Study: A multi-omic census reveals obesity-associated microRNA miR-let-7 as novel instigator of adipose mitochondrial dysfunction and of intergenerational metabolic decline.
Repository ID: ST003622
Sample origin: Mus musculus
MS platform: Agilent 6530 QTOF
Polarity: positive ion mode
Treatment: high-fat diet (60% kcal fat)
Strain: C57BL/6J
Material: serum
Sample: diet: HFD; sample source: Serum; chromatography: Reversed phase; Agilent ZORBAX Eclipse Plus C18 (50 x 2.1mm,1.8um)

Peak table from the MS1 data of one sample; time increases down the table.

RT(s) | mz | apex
98 | 151.039 | 7.2e2
98 | 102.128 | 6.6e2
99 | 238.094 | 1.7e3
99 | 263.074 | 1.2e3
99 | 265.024 | 8.8e2
99 | 273.157 | 1.8e3
99 | 154.970 | 8.1e2
99 | 383.101 | 7.2e2
99 | 197.994 | 7.0e2
100 | 322.129 | 1.8e3
100 | 456.233 | 1.0e3
100 | 307.589 | 8.7e2
100 | 134.078 | 8.4e2
100 | 146.070 | 7.0e2
100 | 214.075 | 6.8e2
100 | 304.137 | 2.0e3
100 | 186.078 | 1.4e3
100 | 184.985 | 6.7e2
100 | 345.138 | 9.5e2
100 | 245.159 | 8.7e2
100 | 195.997 | 7.3e2
101 | 242.153 | 1.1e3
101 | 160.129 | 7.7e2
101 | 144.066 | 1.4e3
101 | 288.199 | 7.8e2
101 | 226.045 | 2.7e3
101 | 192.124 | 1.5e3
101 | 377.112 | 1.0e3
101 | 132.078 | 4.1e3
101 | 107.050 | 3.4e3
101 | 453.051 | 2.9e3
101 | 233.114 | 2.1e3
101 | 749.258 | 1.5e3
101 | 120.061 | 1.2e3
101 | 455.052 | 1.0e3
101 | 590.168 | 8.6e2
101 | 162.074 | 8.6e2
102 | 278.125 | 3.6e3
102 | 77.039 | 2.9e3
102 | 220.039 | 2.9e3
102 | 95.050 | 2.5e3
102 | 598.148 | 2.1e3
102 | 282.007 | 2.0e3
102 | 582.174 | 1.8e3
102 | 363.155 | 1.6e3
102 | 417.073 | 1.5e3
102 | 266.036 | 1.3e3
102 | 566.193 | 6.7e2
102 | 568.188 | 2.2e3
102 | 112.051 | 1.7e3
102 | 227.061 | 1.2e3
102 | 401.101 | 1.2e3
102 | 163.062 | 7.3e2
102 | 293.132 | 6.6e2
102 | 283.011 | 6.6e2
102 | 296.067 | 1.6e3
102 | 186.075 | 1.2e3
102 | 454.051 | 8.6e2
102 | 273.973 | 8.0e2
103 | 213.122 | 6.9e2
103 | 271.981 | 1.5e3
103 | 127.040 | 8.9e2
103 | 110.011 | 1.1e3
103 | 103.043 | 9.0e2
103 | 84.960 | 8.2e2
103 | 232.128 | 7.7e2
104 | 348.160 | 8.6e2
104 | 353.135 | 1.9e3
104 | 130.526 | 1.1e3
104 | 102.013 | 2.6e3
104 | 263.080 | 1.1e3
104 | 202.027 | 1.0e3
104 | 142.958 | 8.8e2
104 | 154.968 | 8.8e2
105 | 228.084 | 2.1e3
105 | 153.040 | 9.1e2
105 | 146.074 | 8.8e2
105 | 96.960 | 7.3e2
105 | 125.986 | 4.1e3
105 | 89.507 | 3.4e3
105 | 98.984 | 1.8e3
105 | 167.015 | 1.3e3
105 | 265.021 | 1.1e3
105 | 206.107 | 9.7e2
105 | 128.070 | 9.0e2
105 | 61.039 | 8.0e2
105 | 130.966 | 7.5e2
105 | 208.066 | 7.5e2
105 | 81.521 | 2.1e3
105 | 348.070 | 9.6e2
105 | 122.965 | 9.1e2
105 | 327.084 | 8.4e2
105 | 101.079 | 8.0e2
105 | 120.067 | 7.3e2
106 | 185.041 | 8.0e2
106 | 158.962 | 2.9e3
106 | 148.060 | 7.0e2
106 | 221.092 | 2.6e3
106 | 194.118 | 2.2e3
106 | 97.969 | 1.7e3
106 | 179.991 | 1.6e3
106 | 174.955 | 1.2e3
106 | 372.605 | 1.1e3
106 | 195.995 | 8.3e2
106 | 180.990 | 7.4e2
107 | 130.008 | 2.4e3
107 | 61.009 | 1.4e3
107 | 167.012 | 1.3e3
107 | 122.963 | 1.1e3
107 | 116.976 | 1.1e3
107 | 169.046 | 7.6e2
107 | 146.078 | 7.3e2
107 | 160.127 | 7.3e2
107 | 188.091 | 1.8e3
107 | 184.985 | 9.5e2
107 | 159.026 | 1.1e3
108 | 326.029 | 1.8e3
108 | 427.162 | 1.3e3
108 | 115.077 | 1.2e3
108 | 142.945 | 9.2e2
108 | 401.027 | 7.4e2
109 | 304.049 | 3.1e3
109 | 176.069 | 1.8e3
109 | 435.143 | 1.6e3
109 | 414.094 | 1.3e3
109 | 73.031 | 1.3e3
109 | 69.071 | 1.2e3
109 | 405.180 | 1.2e3
109 | 221.994 | 1.0e3
109 | 457.123 | 9.2e2
109 | 456.108 | 8.2e2
109 | 428.087 | 8.0e2
109 | 479.101 | 7.2e2
109 | 448.208 | 7.0e2
109 | 141.016 | 3.8e3
109 | 154.083 | 3.7e3
109 | 392.112 | 2.4e3
109 | 259.029 | 2.1e3
109 | 353.091 | 1.5e3
109 | 280.091 | 1.2e3
109 | 184.980 | 1.1e3
109 | 280.031 | 8.7e2
109 | 263.022 | 7.6e2
109 | 174.124 | 3.2e3
109 | 288.075 | 3.0e3
109 | 156.982 | 1.9e3
109 | 289.974 | 1.9e3
109 | 175.120 | 1.7e3
109 | 281.026 | 1.5e3
109 | 296.992 | 1.4e3
109 | 406.101 | 1.3e3
109 | 178.971 | 1.3e3
109 | 312.963 | 1.1e3
109 | 215.982 | 1.1e3
109 | 220.064 | 9.0e2
109 | 87.176 | 9.0e2
109 | 212.985 | 8.6e2
109 | 272.104 | 7.6e2
109 | 330.998 | 7.5e2
109 | 55.019 | 7.5e2
110 | 379.046 | 3.5e3
110 | 255.003 | 2.7e3
110 | 119.035 | 2.3e3
110 | 303.009 | 1.7e3
110 | 73.029 | 1.7e3
110 | 72.938 | 9.1e2
110 | 444.055 | 7.0e2
110 | 179.054 | 6.8e2
110 | 393.035 | 1.8e3
110 | 214.996 | 1.5e3
110 | 156.045 | 1.1e3
110 | 408.002 | 1.1e3
110 | 321.059 | 6.8e2
110 | 353.016 | 1.9e3
110 | 99.508 | 8.7e2
110 | 111.015 | 6.9e2
110 | 217.977 | 6.7e2
111 | 198.007 | 2.3e3
111 | 441.081 | 1.4e3
111 | 182.029 | 1.2e3
111 | 219.131 | 7.4e2
111 | 131.930 | 1.7e3
111 | 211.984 | 1.1e3
111 | 184.984 | 8.5e2
111 | 223.990 | 7.6e2
111 | 230.025 | 2.5e3
111 | 924.014 | 1.7e3
111 | 90.506 | 1.3e3
111 | 103.039 | 1.3e3
111 | 230.984 | 8.3e2
111 | 207.008 | 7.5e2
111 | 76.038 | 6.7e2
112 | 169.058 | 3.2e3
112 | 262.129 | 1.3e3
112 | 186.078 | 9.3e2
112 | 147.079 | 3.7e3
112 | 188.998 | 2.0e3
112 | 130.008 | 1.6e3
112 | 126.020 | 1.3e3
112 | 238.981 | 1.0e3
112 | 248.151 | 8.1e2
112 | 146.077 | 7.1e2
112 | 361.138 | 3.4e3
112 | 245.161 | 3.3e3
112 | 348.140 | 1.6e3
112 | 144.063 | 1.4e3
112 | 262.038 | 1.1e3
112 | 456.234 | 9.2e2
112 | 167.017 | 9.0e2
113 | 154.048 | 2.9e3
113 | 102.016 | 2.7e3
113 | 129.065 | 1.5e3
113 | 130.048 | 1.2e3
113 | 179.993 | 1.1e3
113 | 288.203 | 8.0e2
113 | 317.139 | 7.3e2
113 | 61.040 | 7.0e2
113 | 148.079 | 6.9e2
113 | 154.972 | 6.8e2
113 | 90.055 | 3.0e3
113 | 222.195 | 1.0e3
113 | 269.283 | 7.3e2
113 | 101.078 | 7.2e2
114 | 176.030 | 9.4e2
114 | 365.072 | 9.0e2
114 | 128.066 | 6.6e2
114 | 290.086 | 2.9e3
114 | 113.964 | 2.4e3
114 | 263.073 | 1.5e3
114 | 231.072 | 9.1e2
114 | 133.010 | 7.4e2
114 | 296.159 | 6.7e2
115 | 247.048 | 3.5e3
115 | 241.154 | 2.9e3
115 | 351.091 | 2.9e3
115 | 105.054 | 2.6e3
115 | 182.029 | 2.4e3
115 | 97.969 | 1.9e3
115 | 134.028 | 1.3e3
115 | 178.123 | 1.2e3
115 | 243.023 | 1.2e3
115 | 164.993 | 1.0e3
115 | 69.033 | 1.0e3
115 | 184.027 | 9.9e2
115 | 119.037 | 9.9e2
115 | 366.061 | 9.6e2
115 | 147.026 | 8.5e2
115 | 119.088 | 8.3e2
115 | 348.067 | 7.1e2
115 | 189.011 | 2.2e3
115 | 275.048 | 1.7e3
115 | 142.956 | 1.0e3
115 | 165.052 | 9.5e2
115 | 359.087 | 7.5e2
115 | 217.986 | 6.7e2
115 | 241.027 | 3.1e3
115 | 61.008 | 2.5e3
115 | 263.024 | 9.9e2
115 | 43.018 | 9.7e2
115 | 285.003 | 9.2e2
115 | 173.028 | 8.8e2
115 | 204.982 | 7.7e2
116 | 175.018 | 2.3e3
116 | 419.315 | 9.8e2
116 | 61.036 | 8.5e2
116 | 200.087 | 1.7e3
116 | 185.040 | 1.2e3
116 | 85.029 | 8.0e2
116 | 122.964 | 7.9e2
116 | 188.050 | 1.0e3
116 | 178.119 | 9.5e2
116 | 110.014 | 9.0e2
116 | 123.052 | 8.8e2
116 | 225.003 | 8.0e2
117 | 198.075 | 2.4e3
117 | 135.004 | 6.6e2
117 | 158.080 | 1.6e3
117 | 130.081 | 7.2e2
117 | 179.990 | 1.0e3
117 | 224.998 | 9.4e2
118 | 176.066 | 4.0e3
118 | 170.046 | 7.4e2
118 | 301.144 | 1.2e3
118 | 363.119 | 1.2e3
118 | 134.202 | 8.1e2
118 | 219.029 | 7.8e2
118 | 492.173 | 7.7e2
118 | 87.202 | 6.9e2
119 | 232.027 | 2.5e3
119 | 418.249 | 1.7e3
119 | 432.238 | 1.7e3
119 | 317.118 | 1.5e3
119 | 549.343 | 1.4e3
119 | 440.230 | 1.4e3
119 | 470.192 | 1.2e3
119 | 397.057 | 7.1e2
119 | 354.093 | 7.0e2
119 | 243.979 | 6.8e2
119 | 448.210 | 2.2e3
119 | 353.095 | 1.8e3
119 | 156.043 | 1.6e3
119 | 175.119 | 1.0e3
119 | 366.132 | 9.0e2
119 | 449.206 | 6.8e2
120 | 504.259 | 2.1e3
120 | 216.055 | 1.2e3
120 | 193.099 | 2.1e3
120 | 130.047 | 1.0e3
121 | 251.065 | 2.5e3
121 | 252.635 | 1.3e3
121 | 99.044 | 1.3e3
121 | 223.995 | 7.8e2
121 | 113.035 | 2.6e3
121 | 117.055 | 1.9e3
121 | 263.078 | 1.0e3
122 | 180.993 | 7.0e2
122 | 314.134 | 1.4e3
122 | 428.080 | 2.1e3
122 | 90.507 | 9.4e2
122 | 184.986 | 7.0e2
123 | 316.137 | 3.9e3
123 | 130.044 | 8.7e2
123 | 133.928 | 8.4e2
123 | 332.110 | 7.0e2
123 | 174.955 | 9.0e2
123 | 223.069 | 2.1e3
123 | 142.959 | 1.0e3
123 | 154.969 | 9.4e2
123 | 174.122 | 8.7e2
123 | 419.314 | 8.1e2
124 | 158.963 | 3.0e3
124 | 147.110 | 1.1e3
124 | 959.970 | 8.6e2
124 | 151.037 | 8.1e2
124 | 146.077 | 6.7e2
124 | 130.047 | 1.0e3
124 | 196.099 | 1.0e3
124 | 178.123 | 9.3e2
125 | 186.075 | 1.4e3
125 | 136.052 | 2.6e3
125 | 127.039 | 2.0e3
125 | 273.157 | 1.7e3
125 | 216.044 | 9.0e2
126 | 87.045 | 1.7e3
126 | 200.000 | 1.5e3
126 | 241.026 | 1.4e3
126 | 149.018 | 1.3e3
126 | 233.056 | 1.2e3
126 | 313.041 | 2.3e3
126 | 335.025 | 1.3e3
126 | 110.011 | 1.2e3
126 | 185.043 | 1.1e3
126 | 274.130 | 1.5e3
126 | 320.052 | 9.9e2
126 | 224.998 | 7.3e2
127 | 263.075 | 1.2e3
127 | 128.069 | 6.8e2
127 | 306.081 | 4.1e3
127 | 126.020 | 1.2e3
127 | 419.318 | 7.7e2
127 | 289.069 | 1.5e3
127 | 130.043 | 1.1e3
127 | 90.507 | 9.1e2
127 | 191.021 | 9.0e2
127 | 130.966 | 8.2e2
128 | 131.930 | 1.6e3
128 | 139.964 | 1.1e3
128 | 151.035 | 8.9e2
128 | 243.095 | 3.4e3
128 | 574.163 | 1.3e3
128 | 195.996 | 1.0e3
128 | 443.127 | 2.1e3
128 | 215.139 | 1.0e3
129 | 511.175 | 1.3e3
129 | 574.156 | 1.1e3
129 | 309.046 | 1.0e3
129 | 101.078 | 7.8e2
129 | 367.149 | 9.2e2
129 | 277.147 | 9.0e2
129 | 142.965 | 8.1e2
129 | 575.125 | 3.4e3
129 | 374.169 | 9.2e2
130 | 369.014 | 1.5e3
130 | 353.039 | 1.0e3
130 | 404.129 | 3.3e3
130 | 159.025 | 2.2e3
130 | 409.150 | 1.0e3
130 | 133.051 | 8.0e2
130 | 154.020 | 7.1e2
131 | 162.112 | 1.4e3
131 | 186.073 | 1.1e3
131 | 268.104 | 9.9e2
131 | 234.134 | 1.7e3
131 | 154.969 | 1.3e3
131 | 130.967 | 9.7e2
131 | 280.992 | 7.3e2
131 | 181.987 | 6.9e2
132 | 110.010 | 1.3e3
132 | 173.076 | 6.9e2
132 | 140.965 | 6.6e2
